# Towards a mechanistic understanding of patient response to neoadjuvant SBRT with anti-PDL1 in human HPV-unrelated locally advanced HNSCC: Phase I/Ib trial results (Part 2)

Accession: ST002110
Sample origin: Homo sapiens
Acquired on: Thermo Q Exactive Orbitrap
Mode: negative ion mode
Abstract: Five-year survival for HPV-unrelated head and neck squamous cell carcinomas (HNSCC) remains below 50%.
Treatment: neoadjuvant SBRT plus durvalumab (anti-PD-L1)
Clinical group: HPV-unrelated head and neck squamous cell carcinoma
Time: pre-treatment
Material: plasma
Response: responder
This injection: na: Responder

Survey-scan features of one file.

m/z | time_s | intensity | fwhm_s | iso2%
153.041 | 261 | 4.8e3 | 10 | -
115.002 | 261 | 8.8e3 | 8 | -
92.963 | 261 | 7.3e3 | 24 | -
188.905 | 261 | 6.4e3 | 9 | -
272.860 | 261 | 5.6e3 | 5 | -
128.009 | 261 | 5.4e3 | 3 | -
129.018 | 262 | 1.5e4 | 5 | -
117.019 | 262 | 7.6e3 | 8 | -
177.859 | 262 | 6.7e3 | 19 | -
126.864 | 262 | 4.4e3 | 4 | -
96.976 | 263 | 2.3e4 | 11 | -
83.012 | 263 | 6.9e3 | 11 | -
124.954 | 263 | 6.3e3 | 6 | -
118.950 | 263 | 5.8e3 | 2 | -
166.025 | 263 | 5.0e3 | 4 | -
86.006 | 263 | 5.2e3 | 5 | -
285.942 | 263 | 4.6e3 | 2 | -
113.925 | 263 | 4.6e3 | 3 | -
130.086 | 263 | 4.5e3 | 2 | -
158.071 | 263 | 4.1e3 | 2 | -
136.897 | 264 | 1.1e4 | 3 | -
212.849 | 264 | 6.6e3 | 12 | -
152.034 | 264 | 6.0e3 | 13 | -
188.887 | 264 | 5.8e3 | 9 | -
156.943 | 264 | 5.4e3 | 6 | -
139.039 | 264 | 5.3e3 | 6 | -
186.077 | 264 | 5.1e3 | 10 | -
118.028 | 264 | 4.8e3 | 6 | -
217.072 | 265 | 4.0e3 | 4 | -
79.016 | 265 | 5.6e3 | 4 | -
100.014 | 266 | 5.2e3 | 6 | -
129.018 | 267 | 1.1e4 | 6 | -
131.045 | 267 | 8.3e3 | 6 | -
110.969 | 267 | 6.4e3 | 10 | -
209.067 | 267 | 5.2e3 | 5 | -
176.858 | 267 | 4.5e3 | 4 | -
133.922 | 268 | 7.2e3 | 19 | -
189.041 | 268 | 6.0e3 | 5 | -
171.040 | 268 | 5.8e3 | 4 | -
138.055 | 268 | 5.2e3 | 7 | -
184.072 | 268 | 5.1e3 | 7 | -
93.000 | 268 | 5.1e3 | 12 | -
156.000 | 268 | 4.7e3 | 7 | -
153.091 | 268 | 4.6e3 | 5 | -
239.077 | 268 | 4.6e3 | 4 | -
171.077 | 268 | 4.4e3 | 7 | -
120.895 | 268 | 8.6e3 | 23 | -
115.002 | 268 | 8.4e3 | 12 | -
183.102 | 268 | 7.1e3 | 12 | -
158.046 | 268 | 5.9e3 | 9 | -
134.024 | 268 | 5.5e3 | 5 | -
133.013 | 268 | 5.3e3 | 6 | -
157.024 | 269 | 4.3e3 | 4 | -
147.030 | 270 | 1.4e4 | 20 | -
161.937 | 270 | 5.4e3 | 8 | -
256.846 | 270 | 5.2e3 | 5 | -
176.935 | 270 | 4.8e3 | 6 | -
76.011 | 270 | 4.7e3 | 6 | -
114.988 | 270 | 4.4e3 | 4 | -
178.962 | 270 | 4.2e3 | 4 | -
164.963 | 270 | 3.7e3 | 4 | -
198.905 | 271 | 5.2e3 | 7 | -
93.020 | 271 | 4.8e3 | 13 | -
172.141 | 271 | 4.0e3 | 4 | -
105.029 | 272 | 5.3e3 | 4 | -
256.865 | 272 | 4.8e3 | 6 | -
144.019 | 273 | 8.8e3 | 44 | -
145.014 | 273 | 8.0e3 | 15 | -
124.998 | 273 | 7.8e3 | 15 | -
148.014 | 273 | 5.6e3 | 17 | -
133.013 | 273 | 5.0e3 | 5 | -
125.023 | 274 | 6.0e3 | 16 | -
138.055 | 274 | 4.5e3 | 7 | -
86.006 | 274 | 6.2e3 | 7 | -
140.071 | 274 | 5.9e3 | 5 | -
142.995 | 274 | 5.5e3 | 12 | -
214.949 | 274 | 5.0e3 | 7 | -
280.989 | 274 | 4.9e3 | 9 | -
167.070 | 274 | 4.3e3 | 4 | -
131.045 | 275 | 9.0e3 | 6 | -
150.001 | 275 | 6.0e3 | 13 | -
143.035 | 275 | 5.4e3 | 2 | -
199.921 | 275 | 4.4e3 | 8 | -
74.023 | 275 | 2.0e5 | 33 | -
212.849 | 275 | 7.4e3 | 6 | -
145.061 | 275 | 7.4e3 | 18 | -
201.077 | 275 | 6.8e3 | 7 | -
130.058 | 275 | 6.7e3 | 2 | -
192.077 | 275 | 6.7e3 | 20 | -
93.000 | 275 | 6.3e3 | 9 | -
134.024 | 275 | 6.2e3 | 3 | -
111.038 | 275 | 6.0e3 | 12 | -
152.034 | 275 | 6.0e3 | 6 | -
126.864 | 275 | 5.8e3 | 2 | -
259.007 | 275 | 5.7e3 | 6 | -
125.928 | 275 | 5.7e3 | 4 | -
156.000 | 275 | 5.3e3 | 6 | -
118.941 | 275 | 5.2e3 | 6 | -
202.073 | 275 | 5.1e3 | 5 | -
178.858 | 275 | 5.0e3 | 4 | -
156.056 | 276 | 5.1e3 | 11 | -
169.122 | 276 | 6.3e3 | 28 | -
124.058 | 276 | 5.6e3 | 7 | -
121.014 | 277 | 6.2e3 | 4 | -
157.024 | 277 | 4.6e3 | 5 | -
149.054 | 278 | 6.5e3 | 28 | -
109.022 | 278 | 5.9e3 | 5 | -
154.013 | 278 | 5.5e3 | 5 | -
106.016 | 278 | 5.3e3 | 11 | -
190.061 | 278 | 5.0e3 | 9 | -
106.048 | 278 | 5.0e3 | 7 | -
180.972 | 278 | 4.9e3 | 7 | -
168.077 | 278 | 4.8e3 | 7 | -
139.075 | 278 | 4.0e3 | 4 | -
256.846 | 278 | 3.9e3 | 4 | -
151.025 | 278 | 7.5e3 | 25 | -
166.025 | 278 | 6.5e3 | 18 | -
83.995 | 278 | 5.3e3 | 3 | -
118.950 | 278 | 4.5e3 | 3 | -
107.995 | 279 | 9.2e3 | 22 | -
163.025 | 279 | 6.2e3 | 11 | -
100.014 | 279 | 6.1e3 | 5 | -
124.998 | 279 | 5.9e3 | 5 | -
106.003 | 279 | 5.4e3 | 16 | -
133.998 | 279 | 4.4e3 | 4 | -
79.016 | 279 | 6.7e3 | 6 | -
203.056 | 281 | 6.4e3 | 10 | -
202.903 | 281 | 6.0e3 | 14 | -
72.992 | 282 | 8.3e4 | 30 | -
136.897 | 282 | 1.3e4 | 4 | -
131.045 | 282 | 1.1e4 | 6 | -
242.825 | 282 | 7.6e3 | 3 | -
124.954 | 282 | 7.0e3 | 16 | -
174.860 | 282 | 6.9e3 | 19 | -
141.984 | 282 | 6.3e3 | 11 | -
174.066 | 282 | 6.1e3 | 14 | -
116.070 | 282 | 6.0e3 | 8 | -
155.946 | 282 | 5.9e3 | 3 | -
196.072 | 282 | 5.7e3 | 4 | -
110.071 | 282 | 5.7e3 | 5 | -
96.983 | 282 | 5.6e3 | 21 | -
180.077 | 282 | 5.5e3 | 5 | -
125.023 | 282 | 5.5e3 | 4 | -
184.915 | 282 | 5.4e3 | 13 | -
156.954 | 282 | 5.4e3 | 7 | -
126.863 | 282 | 5.3e3 | 17 | -
293.943 | 282 | 5.2e3 | 2 | -
177.859 | 282 | 5.0e3 | 6 | -
188.887 | 282 | 5.0e3 | 9 | -
153.041 | 282 | 4.4e3 | 3 | -
96.976 | 282 | 2.1e4 | 18 | -
143.035 | 282 | 8.3e3 | 13 | -
130.058 | 282 | 6.1e3 | 6 | -
170.081 | 282 | 5.5e3 | 12 | -
165.077 | 282 | 4.9e3 | 4 | -
96.031 | 282 | 3.7e3 | 4 | -
110.969 | 282 | 5.9e3 | 5 | -
76.011 | 282 | 5.4e3 | 8 | -
113.925 | 282 | 4.5e3 | 7 | -
68.994 | 283 | 4.3e3 | 6 | -
106.003 | 283 | 5.1e3 | 4 | -
144.044 | 284 | 7.3e3 | 7 | -
124.058 | 284 | 5.5e3 | 6 | -
194.988 | 284 | 3.8e3 | 3 | -
178.962 | 284 | 4.9e3 | 7 | -
93.019 | 284 | 4.9e3 | 19 | -
107.037 | 284 | 4.8e3 | 3 | -
142.995 | 284 | 4.7e3 | 3 | -
131.035 | 285 | 1.7e4 | 7 | -
139.075 | 285 | 3.8e3 | 2 | -
90.932 | 286 | 5.4e3 | 6 | -
201.904 | 286 | 4.4e3 | 6 | -
161.099 | 286 | 4.2e3 | 7 | -
164.010 | 286 | 6.4e3 | 10 | -
116.042 | 286 | 6.2e3 | 23 | -
134.024 | 286 | 4.3e3 | 4 | -
137.023 | 287 | 1.0e4 | 24 | -
128.003 | 287 | 5.8e3 | 15 | -
100.924 | 287 | 5.5e3 | 5 | -
105.029 | 287 | 5.4e3 | 15 | -
187.888 | 287 | 5.2e3 | 7 | -
118.028 | 287 | 4.7e3 | 6 | -
72.992 | 287 | 7.3e4 | 9 | -
130.058 | 287 | 5.2e3 | 3 | -
168.077 | 287 | 5.1e3 | 11 | -
164.082 | 287 | 4.8e3 | 10 | -
196.072 | 287 | 4.5e3 | 2 | -
209.067 | 287 | 4.2e3 | 4 | -
143.007 | 287 | 4.2e3 | 5 | -
173.056 | 288 | 5.4e3 | 6 | -
162.055 | 288 | 4.9e3 | 12 | -
93.000 | 288 | 4.8e3 | 4 | -
83.995 | 289 | 5.0e3 | 5 | -
100.014 | 289 | 4.8e3 | 7 | -
141.019 | 289 | 4.9e3 | 5 | -
131.045 | 290 | 5.9e3 | 2 | -
174.066 | 291 | 5.0e3 | 6 | -
202.073 | 291 | 4.0e3 | 4 | -
125.023 | 292 | 5.9e3 | 8 | -
248.978 | 293 | 4.4e3 | 4 | -
136.897 | 294 | 8.7e3 | 11 | -
142.061 | 294 | 5.3e3 | 8 | -
125.928 | 294 | 4.7e3 | 4 | -
183.933 | 294 | 4.7e3 | 7 | -
221.958 | 294 | 4.6e3 | 7 | -
124.058 | 294 | 4.6e3 | 4 | -
134.024 | 294 | 4.3e3 | 10 | -
109.022 | 294 | 4.0e3 | 6 | -
190.954 | 294 | 5.5e3 | 12 | -
199.921 | 294 | 4.3e3 | 5 | -
144.065 | 294 | 3.9e3 | 3 | -
269.212 | 294 | 3.7e3 | 3 | -
165.077 | 294 | 3.5e3 | 5 | -
154.086 | 295 | 4.9e3 | 7 | -
102.063 | 295 | 3.7e3 | 5 | -
153.055 | 296 | 3.9e3 | 3 | -
106.003 | 296 | 5.7e3 | 11 | -
83.995 | 297 | 5.3e3 | 5 | -
161.937 | 297 | 5.3e3 | 6 | -
202.903 | 299 | 5.8e3 | 5 | -
